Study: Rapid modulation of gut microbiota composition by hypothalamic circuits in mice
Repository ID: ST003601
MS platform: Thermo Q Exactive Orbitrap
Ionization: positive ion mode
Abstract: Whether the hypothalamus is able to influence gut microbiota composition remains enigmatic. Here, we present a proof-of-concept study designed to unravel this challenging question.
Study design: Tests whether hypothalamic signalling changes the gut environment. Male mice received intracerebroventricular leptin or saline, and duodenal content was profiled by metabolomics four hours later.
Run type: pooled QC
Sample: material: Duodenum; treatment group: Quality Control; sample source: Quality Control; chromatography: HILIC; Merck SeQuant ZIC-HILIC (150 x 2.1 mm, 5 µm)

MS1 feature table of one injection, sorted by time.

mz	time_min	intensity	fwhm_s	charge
97.0634	4.26	2.9e4	23	-
226.1435	4.31	1.4e5	19	-
129.1385	4.31	1.3e5	16	-
261.1079	4.31	1.1e5	13	-
100.0756	4.37	1.2e6	19	-
72.0808	4.37	6.1e5	19	-
188.2008	4.37	5.1e5	16	-
269.1008	4.37	4.8e5	16	-
60.0447	4.37	3.8e5	36	-
155.1066	4.37	2.3e5	19	-
137.0642	4.37	2.0e5	23	-
240.1955	4.37	1.9e5	16	-
320.1600	4.37	1.5e5	13	-
513.2992	4.37	1.4e5	19	1
67.0248	4.37	1.1e5	16	-
573.3565	4.37	1.1e5	19	-
219.0975	4.37	1.1e5	13	-
82.0527	4.37	8.9e4	264	-
447.4019	4.37	8.5e4	10	-
130.1086	4.37	7.4e4	72	-
767.4003	4.37	6.4e4	13	-
194.1540	4.37	6.0e4	13	-
191.1543	4.37	6.0e4	19	-
244.1289	4.37	5.6e4	13	-
204.1495	4.37	5.4e4	13	-
130.0612	4.37	4.4e4	13	-
143.1179	4.37	3.5e4	56	-
151.0865	4.37	3.2e4	33	-
112.0757	4.37	2.7e4	16	-
207.0878	4.37	2.7e4	26	-
170.0925	4.37	2.7e4	33	-
88.0393	4.42	7.0e5	42	-
79.0291	4.42	4.4e5	35	-
764.5438	4.42	3.1e5	19	1
67.0418	4.42	3.0e5	45	-
166.0722	4.42	2.5e5	13	-
792.5753	4.42	2.2e5	16	1
83.0405	4.42	2.0e5	39	-
312.1298	4.42	2.0e5	13	-
121.0397	4.42	1.7e5	16	-
414.3362	4.42	1.4e5	16	-
794.5888	4.42	1.2e5	23	-
162.1277	4.42	9.2e4	26	-
208.1694	4.42	8.8e4	23	-
432.3832	4.42	8.7e4	16	-
180.0877	4.42	7.7e4	10	-
254.2113	4.42	5.7e4	16	-
168.1230	4.42	5.5e4	62	-
226.1647	4.42	4.9e4	150	-
165.1022	4.42	4.2e4	131	-
238.1435	4.42	3.7e4	29	-
404.1421	4.47	8.4e5	13	-
766.5591	4.47	6.4e5	26	1
444.3834	4.47	4.1e5	16	1
373.2077	4.47	1.2e5	19	-
81.0643	4.47	5.2e4	235	-
97.0396	4.47	3.1e4	143	-
178.1338	4.53	1.1e6	16	1
104.0706	4.53	6.2e5	32	-
250.1044	4.53	4.8e5	19	-
372.3467	4.53	4.2e5	16	-
885.5713	4.53	3.4e5	16	1
83.0806	4.53	2.6e5	29	-
64.0160	4.53	2.6e5	42	-
636.3429	4.53	2.1e5	16	-
79.9898	4.53	2.0e5	49	-
272.1600	4.53	1.7e5	19	-
442.3676	4.53	1.6e5	16	1
84.0443	4.53	1.5e5	323	-
136.0378	4.53	1.2e5	16	-
160.0619	4.53	1.2e5	13	-
634.3259	4.53	1.1e5	16	-
284.2944	4.53	1.0e5	16	-
290.1343	4.53	9.7e4	23	-
158.0964	4.53	8.1e4	32	-
140.0704	4.53	7.3e4	23	-
169.0761	4.53	6.9e4	29	-
552.2077	4.53	6.7e4	16	-
251.1851	4.53	6.2e4	29	-
68.0496	4.53	6.2e4	26	-
125.1074	4.53	6.1e4	39	-
136.0755	4.53	5.3e4	46	-
282.1193	4.53	5.3e4	19	-
401.2389	4.53	5.2e4	52	-
106.0685	4.53	5.2e4	55	-
184.1334	4.53	4.8e4	39	-
131.0813	4.53	4.7e4	26	-
326.3051	4.53	4.3e4	160	-
390.2999	4.53	3.7e4	101	-
114.0699	4.53	3.6e4	42	-
87.0552	4.53	3.4e4	95	-
137.0503	4.58	1.2e6	19	-
159.0277	4.58	7.4e5	19	-
102.0913	4.58	6.9e5	39	-
137.0019	4.58	6.6e5	16	-
274.0808	4.58	6.0e5	13	-
137.0373	4.58	5.6e5	13	-
154.0721	4.58	4.8e5	16	-
650.3217	4.58	4.1e5	19	1
137.0561	4.58	3.6e5	16	-
